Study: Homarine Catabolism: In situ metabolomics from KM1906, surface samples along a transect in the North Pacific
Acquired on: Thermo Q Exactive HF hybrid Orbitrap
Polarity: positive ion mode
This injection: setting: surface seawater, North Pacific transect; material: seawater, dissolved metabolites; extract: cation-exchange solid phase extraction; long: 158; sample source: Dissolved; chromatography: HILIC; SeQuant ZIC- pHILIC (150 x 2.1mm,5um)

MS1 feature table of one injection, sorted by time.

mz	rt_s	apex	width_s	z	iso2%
600.849	948	2.9e4	124	-	-
579.866	948	1.5e4	95	-	-
61.048	950	1.5e4	7	-	-
151.096	951	1.9e4	107	-	-
124.041	951	1.8e4	9	-	-
89.060	951	1.8e4	39	-	-
157.122	952	1.5e4	97	-	-
470.938	953	2.5e4	71	-	-
421.873	953	1.5e4	16	-	-
678.826	954	1.5e4	41	-	-
101.108	954	1.5e4	23	-	-
660.816	954	1.5e4	22	-	-
244.933	956	3.8e4	136	-	-
460.854	956	1.8e4	38	-	-
674.856	956	1.5e4	37	-	-
397.915	957	5.0e4	179	-	-
357.973	957	2.2e4	104	-	-
111.044	957	1.5e4	46	-	-
495.935	960	2.1e4	80	-	-
241.003	960	1.6e4	39	-	-
184.889	961	2.9e4	70	-	-
547.915	963	2.4e4	30	-	-
133.097	964	4.1e4	43	-	-
162.907	964	2.8e4	75	-	-
362.928	964	2.6e4	127	-	-
521.876	964	1.8e4	34	-	-
124.042	964	1.8e4	9	-	-
382.130	964	1.6e4	17	-	-
447.347	964	1.5e4	38	-	-
578.867	965	3.0e4	114	-	-
147.080	966	1.7e4	30	-	-
416.861	966	1.6e4	26	-	-
166.050	967	2.1e4	58	-	-
573.912	968	2.4e4	85	-	-
144.081	968	1.7e4	6	-	-
518.901	969	3.3e4	39	-	-
124.041	969	1.8e4	21	-	-
477.869	969	1.7e4	14	-	-
124.097	970	1.7e4	36	-	-
123.081	970	1.6e4	73	-	-
82.066	970	1.5e4	19	-	-
180.102	970	1.5e4	22	-	-
471.936	971	1.8e4	17	-	-
380.894	971	1.6e4	14	-	-
75.094	972	1.7e4	81	-	-
384.403	972	1.6e4	95	-	-
320.969	972	1.5e4	7	-	-
500.890	973	3.2e4	102	-	-
206.140	973	1.7e4	14	-	-
444.895	974	2.3e4	138	-	-
581.842	974	1.7e4	32	-	-
111.117	974	1.6e4	47	-	-
596.878	977	2.6e4	116	-	-
136.062	977	1.7e4	91	-	-
159.022	977	1.5e4	17	-	-
176.093	978	2.0e4	15	-	-
107.061	978	1.8e4	9	-	-
243.207	978	1.6e4	15	-	-
130.061	978	1.6e4	89	-	-
277.098	978	1.5e4	23	-	-
451.927	978	1.5e4	22	-	-
577.871	978	1.5e4	55	-	-
591.923	979	1.6e4	92	-	-
460.854	979	1.6e4	7	-	-
86.097	979	1.5e4	94	-	-
254.988	979	1.5e4	7	-	-
101.035	979	1.9e4	82	-	-
172.097	979	1.6e4	21	-	-
556.843	980	2.0e4	15	-	-
185.154	980	2.0e4	138	-	-
107.967	980	1.6e4	74	-	-
261.143	980	1.5e4	47	-	-
203.933	980	1.5e4	32	-	-
513.946	981	2.3e4	23	-	-
506.853	986	1.5e4	18	-	-
248.185	986	1.5e4	9	-	-
392.960	987	4.1e4	160	-	-
338.870	987	1.8e4	93	-	-
393.958	988	2.5e4	31	-	-
416.373	988	1.6e4	28	-	-
211.062	988	1.5e4	24	-	-
343.154	989	1.7e4	8	-	-
82.053	989	1.6e4	43	-	-
129.957	989	1.5e4	23	-	-
216.159	990	1.6e4	108	-	-
139.075	992	2.3e4	8	-	-
195.122	993	1.6e4	97	-	-
660.816	993	1.5e4	29	-	-
209.153	994	1.7e4	69	-	-
460.854	995	1.8e4	17	-	-
266.955	997	2.1e4	13	-	-
678.826	997	1.5e4	24	-	-
124.041	998	1.8e4	40	-	-
390.964	1002	4.1e4	156	-	-
275.928	1002	1.6e4	75	-	-
141.047	1002	1.5e4	13	-	-
416.861	1003	1.5e4	35	-	-
395.919	1004	5.3e4	186	-	-
381.880	1004	2.0e4	178	-	-
354.099	1004	1.8e4	23	-	-
